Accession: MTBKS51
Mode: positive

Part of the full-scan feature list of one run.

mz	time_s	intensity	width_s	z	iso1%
591.549	1042	2.0e2	6	-	-
702.552	1042	1.7e2	6	-	-
464.420	1042	1.7e2	63	-	-
580.575	1042	3.5e2	53	1	52
566.559	1042	3.5e2	49	-	-
608.599	1042	3.5e2	6	-	-
632.605	1042	3.0e2	30	-	-
577.543	1042	2.1e2	16	-	-
612.533	1042	1.9e2	3	-	-
860.668	1042	1.7e2	5	1	58
634.620	1044	3.1e2	31	-	-
582.589	1044	2.4e2	25	-	-
650.649	1044	2.4e2	41	-	-
816.639	1044	2.2e2	6	1	56
670.597	1044	1.9e2	4	-	-
585.499	1044	1.8e2	13	-	-
674.647	1044	1.9e2	27	-	-
570.483	1045	2.6e2	5	-	-
574.532	1045	2.4e2	5	-	-
772.615	1045	2.9e2	5	1	54
586.532	1045	1.7e2	3	-	-
572.482	1046	3.1e2	18	-	-
517.438	1046	1.9e2	19	-	-
519.462	1046	1.9e2	23	-	-
490.436	1046	1.7e2	23	-	-
605.568	1046	2.0e2	11	-	-
626.569	1046	1.8e2	12	-	-
728.593	1047	3.6e2	5	1	42
612.552	1047	2.2e2	5	-	-
699.600	1047	2.0e2	10	-	-
540.551	1047	1.8e2	6	-	-
610.614	1047	2.5e2	2	-	-
468.430	1047	2.4e2	4	-	-
466.435	1047	2.0e2	9	-	-
676.667	1047	1.8e2	4	-	-
684.576	1048	3.8e2	4	1	59
440.371	1048	3.0e2	17	-	-
646.620	1048	2.6e2	46	1	44
551.527	1049	2.4e2	39	-	-
510.502	1049	2.4e2	8	-	-
492.452	1049	2.2e2	93	-	-
664.669	1049	2.0e2	6	-	-
553.544	1049	1.8e2	6	-	-
640.547	1049	3.4e2	4	1	56
574.525	1049	2.5e2	5	-	-
642.572	1049	2.2e2	16	-	-
542.451	1049	2.0e2	21	-	-
544.481	1049	2.0e2	38	-	-
597.504	1049	1.7e2	16	-	-
601.508	1050	2.5e2	5	-	-
607.585	1050	2.0e2	3	-	-
603.552	1050	1.9e2	5	-	-
596.511	1050	2.8e2	6	-	-
563.523	1050	2.4e2	14	-	-
558.496	1050	2.0e2	27	-	-
485.394	1050	1.8e2	9	-	-
496.479	1051	2.4e2	14	-	-
656.577	1051	2.1e2	8	-	-
624.641	1051	1.9e2	3	-	-
597.516	1051	1.8e2	5	-	-
498.405	1051	1.8e2	63	-	-
584.505	1051	1.7e2	13	-	-
552.522	1051	4.6e2	2	-	-
549.511	1051	2.3e2	25	-	-
644.600	1051	2.2e2	5	-	-
573.492	1051	2.1e2	5	-	-
513.421	1051	1.9e2	7	-	-
602.556	1052	2.7e2	10	-	-
670.592	1052	2.3e2	21	-	-
600.537	1052	2.2e2	5	-	-
478.438	1052	2.0e2	28	-	-
519.456	1052	2.0e2	9	-	-
545.481	1052	1.8e2	6	-	-
566.556	1052	3.8e2	17	-	-
524.513	1052	3.0e2	32	-	-
482.443	1052	2.9e2	5	-	-
464.422	1052	1.9e2	13	-	-
591.558	1053	2.0e2	14	-	-
589.539	1053	1.8e2	8	-	-
466.435	1053	1.8e2	10	-	-
600.525	1053	2.5e2	7	-	-
494.463	1053	2.4e2	9	-	-
610.621	1053	2.3e2	19	-	-
540.542	1053	2.2e2	15	-	-
603.544	1054	2.0e2	9	-	-
531.449	1054	2.1e2	21	-	-
579.554	1054	2.1e2	16	-	-
593.583	1054	2.0e2	3	-	-
664.659	1054	2.0e2	7	-	-
552.543	1055	3.4e2	15	-	-
592.578	1055	3.1e2	3	-	-
586.510	1055	2.4e2	8	-	-
102.131	1055	2.1e2	88	-	-
676.661	1055	1.9e2	15	-	-
485.390	1055	1.8e2	30	-	-
607.590	1055	1.8e2	3	-	-
698.617	1055	1.7e2	8	-	-
144.984	1056	5.9e2	14	-	-
776.233	1056	2.6e2	4	1	66
103.960	1056	2.2e2	11	-	-
579.563	1056	1.8e2	3	-	-
445.327	1057	2.3e2	11	-	-
644.607	1057	1.8e2	4	-	-
401.292	1058	2.3e2	52	1	28
357.267	1058	1.9e2	32	-	-
699.509	1059	2.7e2	6	1	53
598.531	1059	1.7e2	7	-	-
678.666	1060	1.8e2	4	-	-
603.555	1060	1.7e2	4	-	-
565.544	1061	2.2e2	33	-	-
642.577	1061	2.2e2	17	-	-
592.574	1061	3.4e2	11	-	-
630.584	1061	2.4e2	19	-	-
577.537	1061	2.1e2	4	-	-
656.585	1061	2.1e2	5	-	-
624.637	1061	1.9e2	4	-	-
586.507	1062	2.5e2	4	-	-
660.632	1062	2.3e2	29	-	-
563.525	1062	2.0e2	10	-	-
605.573	1062	1.9e2	14	-	-
463.402	1062	1.8e2	17	-	-
495.462	1062	1.8e2	18	-	-
585.491	1062	1.8e2	6	-	-
626.560	1062	1.7e2	8	-	-
494.468	1062	2.6e2	9	-	-
570.480	1062	2.6e2	19	-	-
554.557	1062	2.2e2	12	-	-
535.494	1062	2.2e2	47	-	-
568.575	1062	2.1e2	23	-	-
547.490	1062	2.1e2	11	-	-
505.451	1062	1.8e2	4	-	-
476.420	1062	1.7e2	31	-	-
548.514	1063	3.3e2	27	-	-
482.441	1063	2.8e2	6	-	-
554.564	1063	2.5e2	4	1	37
644.596	1063	2.0e2	5	1	57
674.642	1063	1.8e2	8	-	-
438.397	1063	1.7e2	12	-	-
590.558	1063	3.2e2	19	-	-
636.635	1063	2.9e2	44	1	44
574.529	1063	2.6e2	14	-	-
664.667	1063	2.0e2	10	-	-
503.428	1063	1.9e2	25	-	-
464.420	1063	1.8e2	12	-	-
575.524	1063	1.8e2	9	-	-
544.480	1063	1.8e2	5	-	-
451.399	1063	1.7e2	24	-	-
484.391	1064	2.8e2	8	-	-
616.575	1064	2.6e2	89	-	-
573.488	1064	2.2e2	9	-	-
445.335	1064	2.1e2	5	-	-
698.611	1064	2.1e2	10	-	-
556.472	1064	1.9e2	11	-	-
452.416	1064	1.9e2	46	-	-
658.622	1064	1.7e2	5	-	-
563.516	1064	2.5e2	5	-	-
684.594	1064	2.4e2	6	-	-
559.485	1064	2.1e2	3	-	-
519.457	1064	2.0e2	6	-	-
591.558	1064	2.0e2	14	-	-
585.501	1064	1.8e2	13	-	-
530.464	1064	1.8e2	8	-	-
608.602	1065	3.3e2	10	-	-
522.499	1065	3.2e2	56	-	-
454.399	1065	2.9e2	5	-	-
509.476	1065	2.2e2	27	-	-
624.629	1065	2.1e2	6	-	-
577.543	1065	2.0e2	5	-	-
526.430	1065	1.9e2	8	-	-
479.431	1065	1.9e2	45	-	-
504.451	1065	1.9e2	11	-	-
580.575	1065	3.3e2	6	-	-
572.482	1065	3.1e2	8	-	-
602.559	1065	2.8e2	12	1	63
505.445	1065	2.2e2	15	-	-
531.448	1065	2.2e2	8	-	-
568.582	1065	1.8e2	3	-	-
481.447	1065	1.8e2	8	-	-
553.542	1065	1.7e2	16	-	-
546.498	1066	2.6e2	35	-	-
521.474	1066	2.4e2	9	-	-
700.608	1066	2.4e2	3	-	-
662.649	1066	2.3e2	30	1	56
542.448	1066	2.3e2	6	-	-
523.496	1066	2.2e2	50	-	-
480.449	1066	2.2e2	61	-	-
507.462	1066	2.1e2	25	-	-
466.431	1066	2.0e2	13	-	-
540.546	1066	2.0e2	6	-	-
503.432	1066	1.9e2	4	-	-
543.454	1066	1.9e2	3	-	-
545.474	1066	1.8e2	17	-	-
678.681	1066	1.8e2	4	-	-
419.337	1066	1.8e2	24	-	-
499.406	1066	1.7e2	28	-	-
621.607	1066	1.7e2	5	-	-
520.485	1066	2.8e2	3	-	-
586.516	1066	2.5e2	6	-	-
656.575	1066	2.3e2	7	-	-
579.558	1066	2.3e2	7	-	-
465.414	1066	2.2e2	5	-	-
533.478	1066	2.1e2	33	-	-
584.499	1066	1.9e2	11	-	-
493.450	1066	1.9e2	18	-	-
557.473	1066	1.9e2	10	-	-
599.518	1066	1.9e2	3	-	-
475.398	1066	1.8e2	5	-	-
517.444	1066	1.8e2	4	-	-
487.390	1066	1.8e2	6	-	-
674.651	1066	1.8e2	9	-	-
638.655	1066	1.7e2	15	-	-
146.985	1068	3.6e2	15	-	-
410.355	1068	2.2e2	7	-	-
624.639	1068	1.9e2	3	-	-
587.515	1068	1.9e2	8	-	-
489.413	1068	1.7e2	11	-	-
486.825	1068	6.5e2	3	1	34
527.851	1068	4.4e2	3	-	-
490.817	1069	1.9e3	2	-	-
494.814	1069	1.0e3	2	-	-
453.791	1069	9.5e2	2	-	-
449.794	1069	7.7e2	2	1	23
139.991	1069	5.4e2	2	-	-
190.986	1069	5.3e2	2	-	-
492.823	1069	4.2e2	2	-	-
308.885	1069	6.6e2	2	-	-
102.511	1069	6.3e2	2	-	-
184.991	1069	5.0e2	2	-	-
105.967	1069	4.1e2	3	-	-
103.511	1069	4.0e2	2	-	-
152.958	1069	3.5e2	3	-	-
194.983	1069	3.3e2	2	-	-
104.511	1069	3.2e2	2	-	-
143.967	1069	2.8e2	2	-	-
107.966	1069	2.5e2	2	-	-
312.892	1069	2.1e2	3	-	-
109.967	1069	1.8e2	2	-	-
139.929	1070	6.5e2	3	-	-
180.958	1070	5.3e2	3	-	-
143.926	1070	4.2e2	3	-	-
131.935	1071	4.6e2	3	-	-
110.021	1072	4.8e2	15	-	-
158.964	1074	7.4e2	18	-	-
149.959	1074	3.6e2	10	-	-
295.886	1074	2.5e2	6	-	-
151.957	1074	2.0e2	10	-	-
182.987	1074	6.7e2	14	-	-
130.971	1075	3.7e2	20	-	-
128.957	1075	2.6e2	17	-	-
154.994	1076	5.0e2	15	-	-
159.975	1076	1.7e2	20	-	-
111.979	1076	2.0e2	16	-	-
141.958	1077	9.9e2	31	-	-
258.891	1078	3.8e2	16	-	-
287.893	1080	5.1e2	11	-	-
113.963	1081	8.6e2	29	-	-
363.795	1081	1.8e2	13	1	17
139.970	1081	1.7e2	13	-	-
246.869	1081	3.0e2	14	-	-
182.987	1088	2.0e2	8	-	-
